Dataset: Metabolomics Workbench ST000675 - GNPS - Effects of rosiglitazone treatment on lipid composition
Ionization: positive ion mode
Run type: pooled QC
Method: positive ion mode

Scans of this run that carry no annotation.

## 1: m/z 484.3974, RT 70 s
88.115 <0.248>
89.060 <0.033>
97.104 <0.034>
119.084 <0.038>
175.140 <0.069>
184.070 <0.141>
185.072 <0.071>
185.083 <0.035>
261.116 <0.084>
319.266 <0.124>
403.357 <0.636>
407.355 <0.140>
413.330 <0.141>
413.348 <0.244>
421.352 <0.142>
421.380 <0.213>
431.356 <0.817>
449.364 <0.569>
467.371 <1.000>

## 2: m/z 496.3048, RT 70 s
83.082 <0.105>
100.109 <0.115>
100.119 <0.173>
104.103 <0.177>
104.113 <0.324>
184.074 <0.810>
184.085 <0.235>
185.077 <0.627>
186.073 <1.000>
478.308 <0.378>
478.319 <0.631>

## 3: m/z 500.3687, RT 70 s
102.128 <0.741>
119.088 <0.360>
429.329 <0.141>
441.262 <1.000>
457.236 <0.582>
465.358 <0.440>

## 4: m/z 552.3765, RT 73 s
104.107 <0.060>
184.071 <0.130>
476.314 <0.071>
494.326 <1.000>
535.382 <0.045>
552.370 <0.122>

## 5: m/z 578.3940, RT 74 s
184.073 <0.143>
502.333 <0.056>
520.341 <1.000>
578.396 <0.110>

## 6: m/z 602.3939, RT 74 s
184.073 <0.129>
526.337 <0.067>
544.337 <1.000>
602.392 <0.121>

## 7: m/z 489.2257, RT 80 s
59.063 <0.166>
119.085 <0.042>
120.087 <0.042>
415.216 <0.020>
416.224 <0.020>
472.276 <0.167>
489.227 <1.000>

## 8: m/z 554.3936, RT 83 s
184.073 <0.408>
413.272 <0.051>
496.340 <1.000>
554.392 <0.138>

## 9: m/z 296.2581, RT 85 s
57.074 <0.038>
67.056 <0.031>
84.081 <0.059>
86.061 <0.035>
88.078 <0.052>
149.022 <1.000>
166.006 <0.167>
169.096 <0.065>
184.019 <0.256>
194.087 <0.073>
205.089 <0.206>
236.148 <0.044>
240.078 <0.083>
254.155 <0.069>
279.165 <0.201>
279.184 <0.141>
279.210 <0.036>
279.239 <0.156>

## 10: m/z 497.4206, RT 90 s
86.098 <0.048>
104.108 <0.193>
105.111 <0.060>
125.000 <0.078>
184.074 <1.000>
185.077 <0.347>
314.279 <0.063>
479.336 <0.467>

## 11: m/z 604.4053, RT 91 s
184.074 <0.155>
528.345 <0.140>
546.356 <1.000>
604.408 <0.045>

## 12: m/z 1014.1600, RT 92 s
104.108 <0.037>
459.251 <0.347>
518.323 <1.000>
519.329 <0.121>
1014.159 <0.309>

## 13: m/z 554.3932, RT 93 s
184.074 <0.158>
478.332 <0.071>
496.343 <1.000>
554.395 <0.116>

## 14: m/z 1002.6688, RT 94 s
459.249 <0.026>
496.343 <0.147>
518.323 <0.112>
534.296 <0.016>
754.996 <0.020>
991.668 <0.443>
992.678 <0.025>
1002.656 <1.000>

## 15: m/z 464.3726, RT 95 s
135.079 <0.087>
145.097 <0.043>
149.094 <0.059>
153.090 <0.033>
163.146 <0.107>
167.111 <0.040>
187.146 <0.097>
205.157 <0.199>
207.025 <0.057>
217.153 <0.065>
223.169 <0.759>
235.170 <0.034>
303.235 <0.062>
317.254 <0.031>
319.265 <0.032>
341.017 <0.094>
343.020 <0.180>
387.332 <0.052>
390.136 <0.035>
393.317 <0.044>
401.345 <0.199>
411.323 <0.341>
429.112 <0.073>
429.344 <0.311>
431.081 <0.156>
447.109 <0.121>
447.176 <0.131>
447.350 <1.000>
464.371 <0.733>

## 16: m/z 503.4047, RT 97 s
104.108 <0.039>
105.110 <0.034>
161.016 <0.068>
297.066 <0.043>
313.279 <0.039>
314.276 <0.073>
362.282 <0.042>
400.249 <0.077>
443.288 <0.046>
444.280 <1.000>
467.389 <0.048>
485.391 <0.061>
486.288 <0.049>

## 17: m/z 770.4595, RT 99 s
104.108 <0.056>
478.336 <0.065>
496.337 <0.164>
518.318 <0.054>
544.318 <0.041>
710.242 <0.031>
710.307 <0.063>
770.467 <1.000>

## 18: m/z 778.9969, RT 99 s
339.297 <0.033>
459.248 <0.442>
485.267 <0.120>
518.324 <1.000>
519.329 <0.036>
544.310 <0.048>
544.340 <0.452>
779.000 <0.278>

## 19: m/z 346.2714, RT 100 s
98.984 <0.580>
99.089 <0.056>
153.093 <0.044>
174.994 <0.270>
176.988 <0.200>
194.028 <0.052>
196.036 <0.050>
209.157 <0.066>
214.052 <0.095>
242.019 <0.048>
250.995 <0.127>
251.008 <0.061>
252.997 <0.455>
258.044 <0.057>
284.023 <0.075>
297.171 <0.053>
302.031 <0.204>
329.007 <1.000>
329.091 <0.204>
329.250 <0.056>
346.276 <0.748>

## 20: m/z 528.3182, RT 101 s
62.062 <0.012>
104.108 <0.085>
131.006 <0.014>
161.018 <0.020>
192.951 <0.024>
321.218 <0.028>
339.288 <0.086>
356.296 <0.024>
375.167 <0.019>
387.289 <0.199>
419.253 <0.026>
425.251 <0.036>
425.281 <0.022>
429.382 <0.016>
431.200 <0.016>
469.293 <0.407>
478.332 <0.061>
492.236 <0.017>
493.410 <0.022>
496.339 <0.022>
501.231 <0.022>
504.350 <0.034>
510.245 <0.023>
510.269 <0.017>
510.295 <0.062>
510.312 <0.028>
526.693 <0.023>
528.319 <1.000>

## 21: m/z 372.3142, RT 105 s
59.064 <0.128>
105.073 <0.076>
133.063 <0.234>
133.070 <0.064>
159.120 <0.047>
182.068 <0.199>
205.121 <0.601>
235.235 <0.170>
250.994 <0.059>
305.248 <0.129>
319.309 <0.132>
355.097 <0.348>
355.120 <1.000>
355.193 <0.313>
355.283 <0.209>
372.312 <0.428>

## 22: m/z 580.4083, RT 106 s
184.073 <0.139>
504.348 <0.057>
522.358 <1.000>
580.411 <0.112>

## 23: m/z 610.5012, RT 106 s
184.069 <0.064>
261.221 <0.031>
279.231 <0.107>
305.250 <0.034>
389.341 <0.078>
403.358 <0.075>
435.355 <0.124>
445.324 <0.043>
447.253 <0.063>
447.358 <0.060>
481.352 <0.038>
521.436 <0.068>
522.360 <0.168>
523.360 <0.544>
539.444 <0.129>
550.353 <0.112>
551.261 <0.056>
557.456 <0.409>
575.471 <1.000>
593.482 <0.521>
610.500 <0.236>

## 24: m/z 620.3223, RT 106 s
86.095 <0.005>
104.108 <0.045>
162.942 <0.023>
184.072 <0.035>
236.984 <0.015>
321.210 <0.052>
445.186 <0.006>
445.212 <0.020>
457.201 <0.058>
475.209 <0.008>
501.223 <0.057>
504.260 <0.013>
504.285 <0.043>
522.347 <0.010>
560.300 <0.138>
620.325 <1.000>

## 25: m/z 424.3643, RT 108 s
57.071 <0.031>
89.061 <0.258>
133.088 <0.179>
149.016 <0.038>
149.025 <0.143>
155.010 <0.272>
239.149 <0.846>
253.248 <0.109>
253.259 <0.033>
304.220 <0.300>
364.186 <0.039>
383.181 <0.040>
389.273 <0.041>
407.256 <0.878>
407.339 <1.000>
424.361 <0.857>

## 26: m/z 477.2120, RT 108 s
82.990 <0.037>
117.012 <0.094>
147.018 <0.098>
159.024 <0.101>
165.036 <0.284>
183.045 <0.513>
229.007 <0.812>
379.110 <0.392>
435.172 <1.000>
435.189 <0.210>

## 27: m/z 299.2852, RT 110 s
57.075 <0.186>
96.952 <0.242>
130.940 <0.896>
153.016 <0.140>
187.000 <1.000>
243.061 <0.778>
243.073 <0.118>
281.174 <0.317>
299.281 <0.518>

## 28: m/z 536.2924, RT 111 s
117.010 <0.043>
165.029 <0.042>
183.036 <0.096>
229.005 <0.274>
281.054 <0.117>
435.168 <1.000>
491.228 <0.302>
519.402 <0.046>
536.289 <0.180>

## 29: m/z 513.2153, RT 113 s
393.183 <0.041>
457.154 <1.000>
513.213 <0.359>

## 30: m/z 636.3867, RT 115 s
184.072 <0.214>
576.282 <0.034>
619.303 <0.020>
636.395 <1.000>

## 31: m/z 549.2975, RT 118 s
59.064 <0.082>
104.109 <0.034>
119.086 <0.162>
120.089 <0.061>
133.064 <0.035>
184.074 <0.092>
263.130 <0.040>
264.138 <0.025>
377.090 <0.046>
398.206 <0.062>
412.186 <0.042>
433.154 <0.082>
490.242 <0.060>
531.369 <0.081>
532.277 <0.772>
549.299 <1.000>

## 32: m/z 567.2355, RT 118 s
59.062 <0.159>
465.175 <0.063>
466.196 <0.063>
507.289 <0.066>
507.362 <0.066>
511.357 <0.022>
567.241 <1.000>

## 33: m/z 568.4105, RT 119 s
184.074 <0.121>
492.344 <0.071>
510.357 <1.000>
568.410 <0.116>

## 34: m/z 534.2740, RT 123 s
223.055 <0.031>
244.997 <0.045>
321.032 <0.059>
335.182 <0.073>
377.093 <0.151>
433.154 <1.000>
489.222 <0.039>
534.277 <0.537>

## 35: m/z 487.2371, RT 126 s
133.043 <0.049>
149.032 <0.035>
151.054 <0.044>
197.015 <0.017>
217.092 <0.110>
217.111 <0.031>
225.070 <0.021>
235.111 <0.253>
281.070 <0.363>
487.234 <1.000>

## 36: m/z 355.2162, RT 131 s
295.194 <1.000>
355.217 <0.105>

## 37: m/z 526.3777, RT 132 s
184.074 <0.407>
185.078 <0.181>
186.080 <0.144>
223.052 <0.038>
397.056 <0.025>
453.117 <0.085>
508.368 <0.085>
509.187 <0.754>
526.378 <1.000>

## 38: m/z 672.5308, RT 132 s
89.060 <0.016>
131.068 <0.007>
133.085 <0.043>
177.114 <0.030>
184.075 <0.039>
221.144 <0.017>
295.192 <0.117>
296.198 <0.104>
356.211 <0.017>
415.266 <0.009>
459.277 <0.117>
465.235 <0.013>
489.354 <0.152>
544.355 <0.018>
551.411 <0.018>
551.435 <0.020>
552.437 <0.172>
570.436 <0.011>
611.494 <0.019>
612.372 <0.011>
612.475 <0.034>
613.346 <0.213>
655.317 <0.030>
672.525 <1.000>

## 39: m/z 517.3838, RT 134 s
133.069 <0.027>
219.147 <0.044>
223.049 <0.027>
237.148 <0.064>
239.169 <0.028>
271.210 <0.010>
295.197 <0.020>
321.238 <0.075>
405.109 <0.036>
405.136 <0.036>
457.263 <0.051>
461.160 <0.038>
461.184 <0.200>
461.205 <0.114>
517.386 <1.000>

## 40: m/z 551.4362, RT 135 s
104.105 <0.066>
119.082 <0.064>
120.092 <0.071>
134.070 <0.040>
184.072 <0.152>
237.162 <0.093>
295.196 <1.000>
309.156 <0.030>
506.376 <0.097>
507.374 <0.117>
516.407 <0.039>
521.265 <0.039>
522.290 <0.177>
534.287 <0.439>
551.434 <0.796>
